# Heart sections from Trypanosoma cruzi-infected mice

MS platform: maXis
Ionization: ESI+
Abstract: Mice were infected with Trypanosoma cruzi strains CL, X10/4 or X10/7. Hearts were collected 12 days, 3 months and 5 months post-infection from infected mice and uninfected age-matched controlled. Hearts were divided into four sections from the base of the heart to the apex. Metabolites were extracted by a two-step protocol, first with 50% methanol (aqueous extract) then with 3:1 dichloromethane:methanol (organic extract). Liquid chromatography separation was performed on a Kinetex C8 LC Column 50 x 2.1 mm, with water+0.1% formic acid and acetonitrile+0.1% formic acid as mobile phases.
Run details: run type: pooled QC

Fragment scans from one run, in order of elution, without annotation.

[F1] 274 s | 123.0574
123.0569 : 100, 80.0512 : 65, 96.0494 : 22, 91.0061 : 7, 78.0362 : 6, 83.0580 : 6, 95.0461 : 5

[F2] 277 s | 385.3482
145.1017 : 100, 105.0719 : 46, 95.0885 : 45, 121.1043 : 40, 93.0717 : 40, 81.0732 : 38, 79.0566 : 34, 129.0703 : 31, 171.1159 : 23, 91.0569 : 22, 119.0858 : 21, 159.1230 : 21, 200.1509 : 21, 149.1323 : 20, 132.0845 : 18, 225.1068 : 17, 213.1615 : 16, 128.0649 : 16, 143.0742 : 16, 80.0615 : 15, 109.0982 : 15, 207.2152 : 15

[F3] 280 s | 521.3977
521.3963 : 100, 125.0033 : 41, 184.0768 : 33, 86.0973 : 31, 519.3837 : 29, 85.0314 : 27, 95.0865 : 26, 112.1128 : 25, 197.0129 : 23, 104.1080 : 18, 94.0694 : 16, 123.1095 : 16, 196.9887 : 15, 254.1355 : 14, 111.0813 : 13, 281.2930 : 13, 146.0822 : 12, 82.0758 : 12, 217.0076 : 12, 229.0046 : 12, 83.0493 : 12, 79.0576 : 11

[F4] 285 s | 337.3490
88.0775 : 100, 81.0717 : 69, 95.0881 : 50, 83.0897 : 37, 83.0512 : 27, 184.1709 : 27, 97.1033 : 25, 322.3104 : 23, 79.0585 : 22, 106.0528 : 22, 321.3217 : 21, 304.3106 : 20, 99.0840 : 19, 282.2766 : 19, 125.0969 : 18, 212.1983 : 18, 265.2526 : 18, 142.0802 : 17, 77.0111 : 16, 120.0555 : 16, 184.0768 : 16, 100.0789 : 15

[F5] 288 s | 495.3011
495.3005 : 100, 184.0755 : 24, 95.0877 : 18, 86.0965 : 15, 105.0727 : 12, 119.0873 : 12, 151.0811 : 11, 493.5552 : 9, 149.1347 : 9, 189.1660 : 7, 205.1223 : 7, 435.2825 : 7, 152.1480 : 7, 241.1033 : 6, 322.3131 : 6, 339.2904 : 6, 492.4109 : 5, 156.9663 : 5, 348.2959 : 5, 478.2893 : 5, 135.0470 : 5, 152.0720 : 5

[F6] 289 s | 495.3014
495.3015 : 100, 184.0756 : 41, 104.1070 : 28, 86.0972 : 22, 125.0035 : 17, 91.0564 : 14, 94.0730 : 11, 83.0484 : 10, 110.9851 : 8, 266.2827 : 8, 111.0800 : 8, 156.0757 : 7, 185.0785 : 7, 81.0719 : 7, 113.0085 : 7, 123.0571 : 7, 305.1276 : 7, 137.0630 : 7, 195.0942 : 7, 321.3353 : 7, 150.0973 : 6, 215.0217 : 6

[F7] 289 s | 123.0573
123.0587 : 100, 80.0504 : 41, 96.0445 : 31, 83.0646 : 18, 78.0407 : 14, 82.0659 : 11, 84.0676 : 9, 111.0322 : 5

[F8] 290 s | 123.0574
80.0510 : 100, 123.0561 : 75, 96.0453 : 14, 79.0568 : 8, 83.0606 : 8, 105.0343 : 5

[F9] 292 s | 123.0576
123.0566 : 100, 80.0503 : 81, 83.0629 : 19, 78.0374 : 15, 106.0280 : 12, 96.0436 : 9, 96.0815 : 7

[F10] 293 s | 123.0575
123.0578 : 100, 80.0506 : 50, 78.0345 : 14, 94.0666 : 6, 106.0220 : 4

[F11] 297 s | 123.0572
123.0572 : 100, 80.0528 : 60, 78.0351 : 20, 96.0457 : 14, 81.0538 : 8, 97.0464 : 8, 79.0591 : 6, 106.0310 : 3

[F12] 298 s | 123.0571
123.0578 : 100, 80.0514 : 67, 78.0369 : 15, 81.0491 : 9, 106.0317 : 6, 83.0646 : 6, 107.0653 : 5, 96.0462 : 4

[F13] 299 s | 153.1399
153.1420 : 100, 96.0831 : 12, 110.0757 : 11, 105.0469 : 11, 108.0226 : 10, 124.0861 : 8

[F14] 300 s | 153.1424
153.1415 : 100, 109.0658 : 17, 110.0667 : 12

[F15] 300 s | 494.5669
494.5673 : 100, 184.0749 : 16, 270.3134 : 8, 187.1517 : 6, 163.0238 : 5, 264.2726 : 5, 91.0549 : 4, 109.1004 : 4, 79.0561 : 4, 86.0951 : 4, 254.2532 : 4, 277.2166 : 4, 388.2535 : 3, 488.3506 : 3, 267.0976 : 3, 478.3562 : 2

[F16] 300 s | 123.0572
123.0570 : 100, 80.0520 : 31, 83.0633 : 9, 107.0602 : 9, 96.0487 : 7, 78.0376 : 4

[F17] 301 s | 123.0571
123.0571 : 100, 80.0514 : 82, 96.0470 : 26, 83.0615 : 16, 79.0561 : 7, 106.0297 : 4

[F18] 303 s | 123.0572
80.0509 : 100, 123.0570 : 94, 78.0357 : 32, 96.0451 : 11, 82.0686 : 11, 81.0547 : 9, 83.0605 : 9, 95.0591 : 8

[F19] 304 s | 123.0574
123.0579 : 100, 80.0518 : 34, 108.0719 : 7, 106.0303 : 6, 83.0616 : 6, 105.0488 : 5, 107.0631 : 5, 84.0574 : 4, 82.0651 : 4, 81.0482 : 4, 107.0761 : 4, 96.0414 : 3

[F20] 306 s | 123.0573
123.0580 : 100, 80.0498 : 35, 78.0359 : 25, 83.0627 : 23, 96.0446 : 15, 81.0544 : 7, 84.0454 : 6

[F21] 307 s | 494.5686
494.5681 : 100, 124.9991 : 11, 184.0773 : 9, 86.0977 : 8, 85.1032 : 5, 125.0824 : 3, 148.0766 : 3, 187.0360 : 3, 491.7920 : 3, 237.2387 : 3, 327.2038 : 3, 82.0706 : 3, 95.0871 : 3, 246.1447 : 3, 98.9856 : 3, 104.1140 : 3, 191.9445 : 2, 313.0709 : 2, 155.1805 : 2, 229.0350 : 2, 270.3167 : 2, 272.2566 : 2

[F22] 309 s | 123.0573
123.0581 : 100, 82.0673 : 12, 107.0636 : 9, 111.0338 : 9, 105.0761 : 7, 96.0453 : 7, 80.0569 : 5

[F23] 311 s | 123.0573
123.0569 : 100, 80.0515 : 49, 83.0618 : 13, 94.0664 : 8, 96.0448 : 8, 108.0706 : 8, 107.0671 : 5

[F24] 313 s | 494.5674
494.5673 : 100, 184.0763 : 11, 86.0976 : 9, 102.9268 : 9, 378.9235 : 7, 104.1115 : 6, 242.2861 : 6, 450.4995 : 6, 175.1508 : 5, 107.0911 : 5, 270.3236 : 5, 95.0710 : 5, 187.0340 : 5, 268.2998 : 4, 125.0007 : 4, 83.0906 : 4, 282.2894 : 4, 105.0731 : 4, 211.1233 : 4, 478.3504 : 4, 229.1927 : 3, 256.1190 : 3

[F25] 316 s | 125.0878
125.0841 : 100, 83.0602 : 70, 107.0663 : 35, 81.0545 : 24

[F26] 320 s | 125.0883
83.0625 : 100, 84.0554 : 45, 125.0882 : 30, 107.0869 : 29, 83.0793 : 24, 81.0720 : 21, 81.0353 : 20

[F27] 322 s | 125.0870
83.0607 : 100, 84.0631 : 18, 97.0486 : 17, 97.0808 : 17, 123.0953 : 17, 85.0522 : 15, 81.0545 : 13, 82.0554 : 11

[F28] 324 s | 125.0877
125.0868 : 100, 83.0643 : 39, 107.0608 : 16, 84.0624 : 15

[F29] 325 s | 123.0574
80.0513 : 100, 123.0581 : 49, 96.0433 : 22, 110.0899 : 16, 79.0651 : 12, 83.0635 : 10, 95.0612 : 10, 84.0574 : 8, 77.0638 : 6

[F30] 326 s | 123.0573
123.0562 : 100, 80.0510 : 65, 96.0499 : 17, 78.0363 : 17, 81.0535 : 8, 83.0634 : 5

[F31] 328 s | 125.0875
125.0878 : 100, 83.0609 : 98, 97.0507 : 37, 107.0602 : 33, 81.0559 : 32

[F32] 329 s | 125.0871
83.0613 : 100, 125.0881 : 64, 107.0622 : 41, 84.0444 : 40, 80.0472 : 27, 79.0547 : 24, 97.0679 : 24, 84.0567 : 23, 81.0534 : 18

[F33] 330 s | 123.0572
123.0570 : 100, 80.0520 : 50, 83.0644 : 48, 96.0468 : 18, 106.0308 : 11, 77.0398 : 6, 120.0877 : 6, 81.0563 : 6

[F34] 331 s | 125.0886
125.0918 : 100, 83.0619 : 92, 84.0566 : 48, 80.0485 : 32, 107.0547 : 32, 98.0670 : 27, 97.0656 : 16

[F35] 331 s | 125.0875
83.0622 : 100, 125.0914 : 61, 84.0476 : 15, 81.0548 : 11, 84.0659 : 9, 79.0368 : 6

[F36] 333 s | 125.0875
125.0836 : 100, 83.0583 : 59, 82.0669 : 47, 81.0523 : 33, 107.0646 : 25, 108.0655 : 22, 79.0379 : 15

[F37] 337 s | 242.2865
242.2885 : 100, 129.0472 : 27, 85.1011 : 14, 113.0212 : 13, 161.1766 : 13, 137.0832 : 12, 123.0790 : 11, 223.1666 : 10, 225.0463 : 5

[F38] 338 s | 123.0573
123.0571 : 100, 80.0519 : 40, 83.0614 : 24, 96.0456 : 21, 78.0385 : 8, 81.0549 : 6, 107.0631 : 6, 84.0664 : 5, 95.0614 : 5, 106.0295 : 4

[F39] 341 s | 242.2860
242.2883 : 100, 145.0445 : 17, 227.0523 : 11, 207.1129 : 10, 85.1017 : 9, 107.0844 : 7, 163.0708 : 7, 93.0712 : 6, 111.0464 : 6, 129.0481 : 4

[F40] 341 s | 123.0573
123.0572 : 100, 80.0506 : 63, 96.0450 : 12, 78.0373 : 10, 95.0697 : 8, 107.0555 : 7, 106.0316 : 7, 83.0639 : 6, 84.0544 : 6

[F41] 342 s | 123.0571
123.0585 : 100, 80.0531 : 30, 78.0345 : 15, 96.0473 : 14, 83.0619 : 14, 82.0685 : 10, 79.0546 : 7, 77.0397 : 7, 107.0583 : 6, 100.9509 : 5, 103.0552 : 5

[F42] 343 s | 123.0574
123.0574 : 100, 80.0526 : 23, 96.0457 : 15, 107.0626 : 11, 81.0505 : 8, 93.0127 : 7, 82.0674 : 7, 98.9533 : 6, 78.0343 : 4

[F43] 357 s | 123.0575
123.0585 : 100, 80.0509 : 30, 96.0460 : 26, 83.0632 : 12, 78.0338 : 7, 95.0889 : 7, 107.0711 : 6, 81.0549 : 5, 106.0296 : 5, 82.0641 : 5, 103.9544 : 4, 79.0567 : 4, 105.0732 : 4, 81.0733 : 3

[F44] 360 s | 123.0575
123.0564 : 100, 80.0519 : 72, 83.0633 : 39, 96.0466 : 21, 78.0364 : 19, 84.0695 : 15, 81.0734 : 12, 106.0266 : 8, 82.0642 : 8, 95.0644 : 4, 82.9389 : 3, 79.0554 : 3, 84.0427 : 2

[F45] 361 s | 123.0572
80.0511 : 100, 123.0564 : 70, 83.0625 : 24, 96.0485 : 20, 78.0359 : 7, 95.0610 : 5, 79.0557 : 4, 81.0573 : 3, 90.9960 : 2

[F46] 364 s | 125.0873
83.0639 : 100, 125.0909 : 49, 84.0644 : 19, 78.0390 : 18, 103.9472 : 17, 106.0653 : 14

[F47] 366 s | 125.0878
83.0624 : 100, 125.0840 : 43, 84.0461 : 20, 108.0541 : 19, 81.0533 : 16, 84.0583 : 15, 80.0514 : 10

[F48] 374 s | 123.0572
123.0582 : 100, 80.0513 : 67, 96.0443 : 25, 83.0646 : 17, 78.0400 : 16, 107.0581 : 12, 108.9346 : 12, 116.9678 : 7, 84.0589 : 7

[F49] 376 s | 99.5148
97.0125 : 100, 88.0068 : 37, 74.9409 : 26, 97.9533 : 25, 76.9343 : 23, 79.0023 : 22, 89.0051 : 20, 93.9454 : 19, 88.0656 : 11

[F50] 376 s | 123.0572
123.0576 : 100, 80.0506 : 41, 95.0630 : 22, 98.9468 : 13, 105.0726 : 9, 100.0067 : 8, 104.9556 : 7, 96.9390 : 7, 80.9347 : 6, 116.9789 : 6, 96.0469 : 6

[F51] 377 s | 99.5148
97.0116 : 100, 98.0117 : 16, 89.0024 : 11, 92.9512 : 7

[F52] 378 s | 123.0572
123.0582 : 100, 80.0526 : 93, 95.0626 : 15, 78.0357 : 11, 100.0072 : 11, 105.0486 : 10, 96.0479 : 8, 79.0589 : 8, 106.0305 : 6

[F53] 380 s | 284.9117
116.9734 : 100, 92.9510 : 75, 133.9789 : 68, 246.9018 : 44, 228.8933 : 42, 210.8823 : 41, 115.9655 : 37, 238.8738 : 27, 107.0887 : 25, 261.8973 : 24, 235.8946 : 24, 215.8900 : 23, 230.9044 : 22, 92.0823 : 21, 148.9814 : 21, 102.9572 : 19, 160.1167 : 19, 112.9554 : 18, 203.8994 : 18, 220.8877 : 17, 221.8084 : 16, 233.9070 : 16

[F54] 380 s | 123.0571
123.0571 : 100, 80.0509 : 80, 96.0448 : 26, 78.0358 : 20, 116.9744 : 19, 98.9406 : 12, 79.9726 : 9, 119.9595 : 9, 90.0035 : 8, 83.0157 : 8, 93.0445 : 8, 79.0580 : 7, 98.9550 : 7, 116.9536 : 7, 111.9473 : 7, 120.9673 : 6, 101.9489 : 6, 80.9270 : 6, 83.0592 : 6, 108.9496 : 5, 93.9544 : 4

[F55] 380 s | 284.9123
228.8962 : 100, 116.9749 : 46, 110.9625 : 39, 74.9403 : 32, 84.0817 : 31, 92.9516 : 31, 192.8664 : 24, 246.9007 : 19, 88.0784 : 18, 112.1127 : 18, 93.9453 : 17, 247.9167 : 17, 84.9593 : 16, 129.9969 : 16, 236.9054 : 14, 121.0793 : 14, 135.9724 : 14, 117.9618 : 14, 133.1044 : 14, 76.9337 : 13, 244.9119 : 13, 214.9222 : 12

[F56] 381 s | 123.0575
80.0505 : 100, 123.0564 : 93, 116.9708 : 36, 96.0496 : 15, 106.0296 : 15, 98.9425 : 13, 119.9600 : 13, 89.9544 : 10, 81.0595 : 8, 112.0546 : 8, 92.9373 : 8, 107.0619 : 7, 101.9518 : 6, 108.9388 : 6, 117.0100 : 4

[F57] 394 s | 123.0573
80.0518 : 100, 123.0581 : 91, 96.0462 : 25, 79.0463 : 12, 80.9217 : 8, 118.0392 : 7, 120.9674 : 7, 105.0469 : 7, 105.0727 : 5, 99.1353 : 3

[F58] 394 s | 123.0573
123.0574 : 100, 80.0519 : 63, 96.0481 : 34, 78.0359 : 22, 106.0340 : 12, 79.0431 : 8, 80.9436 : 7, 81.0481 : 5

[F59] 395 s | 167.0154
84.9613 : 100, 102.9756 : 43, 119.0628 : 12, 149.0814 : 11, 117.9616 : 10, 150.9773 : 9, 128.9835 : 7, 135.9680 : 7, 138.9933 : 7, 94.9435 : 6, 125.9841 : 5

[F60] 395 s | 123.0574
123.0570 : 100, 80.0520 : 51, 96.0468 : 28, 78.0372 : 12, 97.0512 : 4

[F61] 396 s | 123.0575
123.0575 : 100, 80.0520 : 79, 96.0466 : 24, 83.0623 : 6

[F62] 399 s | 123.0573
80.0517 : 100, 123.0576 : 78, 96.0449 : 18, 78.0357 : 6, 81.0553 : 5, 106.0302 : 5, 83.0631 : 4, 97.0307 : 4, 101.9478 : 4

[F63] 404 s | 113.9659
90.9505 : 100, 108.9614 : 19, 100.9431 : 11, 101.0133 : 8, 113.9677 : 5, 74.9304 : 5, 109.0151 : 5

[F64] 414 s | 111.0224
87.0082 : 100, 96.0116 : 82, 97.0108 : 50, 90.9489 : 31, 105.0153 : 29, 106.0170 : 28, 108.9601 : 24, 99.9505 : 17, 88.0045 : 10, 100.0449 : 6, 84.0164 : 6, 88.9503 : 6, 92.0293 : 5, 95.9542 : 5, 89.9539 : 4, 96.1233 : 3, 105.0934 : 3, 92.0505 : 2

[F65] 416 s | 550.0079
133.9733 : 100, 115.9647 : 91, 247.9344 : 57, 90.9498 : 53, 245.9324 : 26, 246.9297 : 26, 95.0129 : 25, 92.9474 : 23, 212.9144 : 22, 429.9543 : 22, 321.9354 : 21, 151.9848 : 18, 194.9535 : 18, 545.9624 : 18, 319.9304 : 17, 136.0899 : 17, 381.3634 : 17, 203.9591 : 16, 244.8832 : 15, 528.0149 : 15, 169.9525 : 15, 248.9144 : 15
